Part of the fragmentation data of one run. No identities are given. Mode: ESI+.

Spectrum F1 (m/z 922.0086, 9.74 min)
    160.084,3
    169.137,3
    244.125,4
    386.141,3
    401.210,3
    538.286,3
    560.259,13
    561.268,6
    789.970,5
    922.012,100

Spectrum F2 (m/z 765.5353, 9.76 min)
    101.073,3
    249.155,2
    350.206,2
    462.266,2
    560.263,31
    561.270,10
    562.260,2
    562.291,2
    649.279,2
    765.535,100

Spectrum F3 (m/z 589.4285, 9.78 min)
    587.547,15
    589.428,100

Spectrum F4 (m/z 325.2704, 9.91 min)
    156.154,5
    167.996,9
    220.084,6
    224.051,6
    249.158,8
    265.099,7
    280.144,7
    282.169,9
    323.182,6
    325.270,100

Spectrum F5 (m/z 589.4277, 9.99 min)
    310.308,2
    587.347,2
    587.548,49
    589.427,100

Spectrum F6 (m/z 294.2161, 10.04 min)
    125.073,34
    137.071,31
    221.164,41
    247.116,9
    247.145,24
    248.143,10
    249.159,100
    250.163,16
    292.200,10
    294.219,42

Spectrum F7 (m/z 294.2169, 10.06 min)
    125.070,21
    134.095,13
    137.070,9
    221.167,29
    222.164,11
    247.146,15
    249.161,100
    250.162,23
    254.280,11
    294.216,34

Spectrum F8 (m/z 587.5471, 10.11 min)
    126.022,7
    224.104,4
    280.131,3
    282.117,3
    287.097,5
    291.049,3
    347.288,4
    558.009,6
    559.018,3
    587.545,100

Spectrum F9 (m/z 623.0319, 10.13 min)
    393.970,22
    413.977,14
    415.974,15
    455.988,24
    475.994,28
    477.991,40
    540.007,94
    541.009,13
    558.016,32
    623.031,100

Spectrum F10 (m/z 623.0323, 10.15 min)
    393.970,28
    413.977,16
    415.972,15
    455.988,23
    475.993,27
    477.989,40
    540.006,100
    541.009,13
    558.017,30
    623.032,96

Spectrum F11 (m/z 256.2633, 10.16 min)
    97.070,5
    102.097,7
    112.080,3
    155.072,5
    172.082,3
    182.120,6
    210.115,8
    211.118,6
    212.130,12
    256.263,100

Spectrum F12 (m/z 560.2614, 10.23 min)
    120.075,6
    227.117,10
    229.162,13
    234.006,7
    299.044,7
    360.187,7
    385.300,6
    517.239,6
    518.285,7
    560.261,100

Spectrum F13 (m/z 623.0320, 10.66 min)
    393.971,24
    413.973,14
    415.972,13
    455.985,23
    475.994,23
    477.989,36
    540.007,100
    541.004,11
    558.013,28
    623.031,98

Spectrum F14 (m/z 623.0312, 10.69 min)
    393.971,18
    413.973,18
    415.970,14
    455.986,26
    475.996,29
    477.989,44
    540.006,93
    541.007,17
    558.015,27
    623.030,100

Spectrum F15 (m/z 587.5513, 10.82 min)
    119.092,4
    175.034,5
    177.098,4
    189.091,4
    211.142,4
    291.092,4
    293.194,4
    362.999,4
    455.191,5
    587.548,100

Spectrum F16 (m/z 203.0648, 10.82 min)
    150.959,4
    156.181,5
    159.090,9
    163.033,5
    188.045,15
    201.102,5
    203.064,100

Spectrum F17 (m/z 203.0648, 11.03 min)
    118.068,7
    138.058,18
    158.122,10
    159.093,11
    161.085,7
    170.086,7
    187.102,5
    188.036,6
    189.113,6
    203.064,100

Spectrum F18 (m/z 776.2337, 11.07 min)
    167.054,29
    223.070,31
    285.008,35
    299.062,75
    355.069,100
    356.069,25
    357.060,24
    359.025,54
    374.081,23
    429.084,33

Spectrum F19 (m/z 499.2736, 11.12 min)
    117.094,5
    135.002,4
    194.107,4
    237.112,4
    261.165,4
    267.166,4
    309.079,4
    456.177,4
    496.144,4
    499.274,100

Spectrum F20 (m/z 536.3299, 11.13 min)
    148.005,6
    253.043,21
    281.290,13
    282.278,100
    283.283,20
    299.307,16
    309.104,30
    365.169,37
    421.229,5
    499.269,15

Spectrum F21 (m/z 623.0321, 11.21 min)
    289.936,12
    393.969,19
    415.972,13
    455.986,20
    457.982,13
    475.997,14
    477.994,29
    540.003,100
    558.015,31
    623.033,82

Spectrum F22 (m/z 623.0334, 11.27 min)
    351.955,15
    353.952,13
    393.967,29
    413.972,22
    475.992,24
    477.988,34
    494.001,12
    540.009,100
    558.020,27
    623.034,88

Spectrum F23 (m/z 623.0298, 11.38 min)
    351.962,16
    393.972,22
    413.975,14
    455.986,15
    475.989,16
    477.988,35
    540.005,100
    541.009,16
    558.015,33
    623.030,86

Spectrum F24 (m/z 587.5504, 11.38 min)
    120.079,2
    132.989,3
    176.067,4
    210.049,3
    251.117,3
    261.070,2
    266.106,3
    434.154,2
    585.528,2
    587.550,100

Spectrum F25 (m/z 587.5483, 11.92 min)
    211.035,7
    217.055,6
    249.046,6
    263.136,9
    327.135,7
    405.232,6
    437.184,12
    584.292,9
    585.310,6
    587.547,100

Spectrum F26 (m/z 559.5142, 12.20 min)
    99.078,5
    175.032,9
    178.120,6
    187.035,6
    191.010,6
    218.015,6
    356.162,6
    360.194,8
    365.204,6
    559.515,100

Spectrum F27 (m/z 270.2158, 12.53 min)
    98.060,11
    140.110,23
    167.114,18
    168.101,76
    207.150,13
    224.128,14
    225.160,100
    226.145,77
    227.149,12
    270.219,26

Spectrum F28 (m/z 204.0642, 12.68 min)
    118.050,27
    138.059,28
    145.068,30
    158.121,35
    163.089,31
    163.114,28
    170.081,34
    188.043,100
    202.136,35
    204.067,65

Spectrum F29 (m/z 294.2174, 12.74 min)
    134.099,20
    137.070,23
    221.163,41
    222.163,10
    247.143,19
    248.149,20
    249.161,100
    250.161,23
    292.204,14
    294.218,64

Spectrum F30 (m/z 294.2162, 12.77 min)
    125.073,16
    137.071,13
    164.990,7
    221.166,18
    222.168,15
    247.144,23
    248.150,8
    249.159,100
    250.165,8
    294.217,37

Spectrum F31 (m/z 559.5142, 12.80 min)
    147.080,5
    175.033,16
    189.091,5
    297.137,8
    428.269,5
    494.223,5
    557.218,6
    557.486,7
    559.512,100

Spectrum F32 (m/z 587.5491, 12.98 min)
    165.000,5
    175.036,22
    261.108,4
    275.112,4
    307.113,4
    330.108,5
    437.192,6
    471.196,4
    585.219,4
    587.549,100

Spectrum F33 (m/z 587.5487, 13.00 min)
    175.036,25
    176.043,9
    320.097,5
    437.183,10
    587.547,100

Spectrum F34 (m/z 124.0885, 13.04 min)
    107.064,34
    124.088,100

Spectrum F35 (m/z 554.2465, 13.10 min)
    120.082,1
    171.078,1
    500.210,2
    518.224,3
    520.253,1
    536.235,11
    537.242,3
    538.250,1
    552.226,1
    554.245,100

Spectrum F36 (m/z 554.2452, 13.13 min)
    116.072,1
    484.244,1
    500.212,1
    518.225,4
    519.224,1
    520.210,1
    536.237,11
    537.236,4
    538.229,1
    554.246,100

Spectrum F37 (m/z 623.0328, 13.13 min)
    393.969,18
    413.974,12
    415.970,13
    455.990,17
    475.994,21
    477.989,34
    540.007,87
    541.008,11
    558.016,32
    623.034,100

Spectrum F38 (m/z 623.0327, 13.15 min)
    393.971,20
    413.977,13
    415.971,14
    455.987,18
    475.995,24
    477.989,31
    540.006,100
    541.009,13
    558.015,36
    623.033,94

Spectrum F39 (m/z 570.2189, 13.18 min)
    514.181,10
    515.193,6
    516.187,100
    517.192,26
    518.191,11
    534.199,36
    535.200,17
    536.203,8
    552.204,23
    570.219,24

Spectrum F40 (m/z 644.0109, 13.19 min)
    226.122,6
    244.132,8
    462.271,6
    536.231,7
    554.246,100
    555.250,23
    556.256,7
    572.256,14
    572.301,5
    644.003,14

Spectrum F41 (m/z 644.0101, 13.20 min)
    129.102,6
    244.130,6
    516.196,6
    544.195,5
    554.243,100
    555.239,25
    556.250,6
    572.259,15
    573.270,6
    644.014,15

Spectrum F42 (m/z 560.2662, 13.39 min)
    187.112,7
    226.160,6
    435.245,5
    506.210,6
    516.182,10
    524.255,5
    554.254,15
    555.248,13
    558.236,17
    560.263,100

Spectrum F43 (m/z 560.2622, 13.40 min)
    337.252,8
    462.268,7
    500.164,7
    516.190,16
    517.192,7
    524.244,17
    554.255,18
    555.255,8
    558.256,14
    560.264,100

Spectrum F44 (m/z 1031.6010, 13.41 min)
    204.090,13
    229.158,14
    337.252,13
    462.267,100
    463.271,45
    480.278,51
    481.279,19
    498.288,26
    516.300,8
    560.259,13

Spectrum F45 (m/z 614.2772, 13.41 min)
    462.266,23
    516.185,39
    517.191,25
    534.195,21
    535.189,19
    536.200,17
    552.201,18
    554.244,100
    555.258,21
    572.216,31

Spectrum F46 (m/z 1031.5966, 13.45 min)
    428.227,8
    462.264,100
    463.278,26
    464.261,10
    480.280,29
    481.270,9
    498.292,29
    499.297,12
    516.299,17
    642.456,8

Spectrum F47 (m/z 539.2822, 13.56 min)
    148.006,100
    395.250,26
    396.266,17
    413.267,37
    414.275,18
    484.244,44
    485.252,14
    502.256,23
    503.266,16
    520.272,12

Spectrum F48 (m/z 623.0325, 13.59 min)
    331.953,12
    393.971,21
    413.977,14
    415.973,13
    455.986,21
    475.993,28
    477.989,38
    540.006,98
    558.016,36
    623.032,100

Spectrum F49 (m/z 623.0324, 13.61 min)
    393.970,23
    413.977,14
    415.972,15
    455.986,22
    475.993,25
    477.988,42
    540.006,100
    541.008,13
    558.016,35
    623.032,93

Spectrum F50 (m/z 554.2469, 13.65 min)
    154.066,5
    283.955,6
    296.919,7
    331.827,6
    456.008,6
    484.243,7
    518.228,7
    536.234,14
    537.233,8
    554.248,100

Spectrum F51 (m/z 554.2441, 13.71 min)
    152.028,6
    227.958,7
    344.939,6
    372.877,5
    394.839,6
    427.205,6
    536.232,16
    554.246,100

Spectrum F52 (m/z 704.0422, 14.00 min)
    152.057,21
    333.997,5
    461.069,5
    468.088,5
    480.865,8
    602.028,8
    622.036,10
    643.961,7
    644.013,100
    644.998,11

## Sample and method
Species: Cutibacterium acnes
Acquired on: maXis
Study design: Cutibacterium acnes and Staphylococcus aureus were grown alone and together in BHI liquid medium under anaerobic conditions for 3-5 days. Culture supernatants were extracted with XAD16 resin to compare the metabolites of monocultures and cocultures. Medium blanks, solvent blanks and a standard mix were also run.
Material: culture supernatant XAD16 extract
Method: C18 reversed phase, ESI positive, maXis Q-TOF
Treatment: monoculture
Medium: BHI liquid medium
Strain: KPA171202
Setting: anaerobic culture
Dataset: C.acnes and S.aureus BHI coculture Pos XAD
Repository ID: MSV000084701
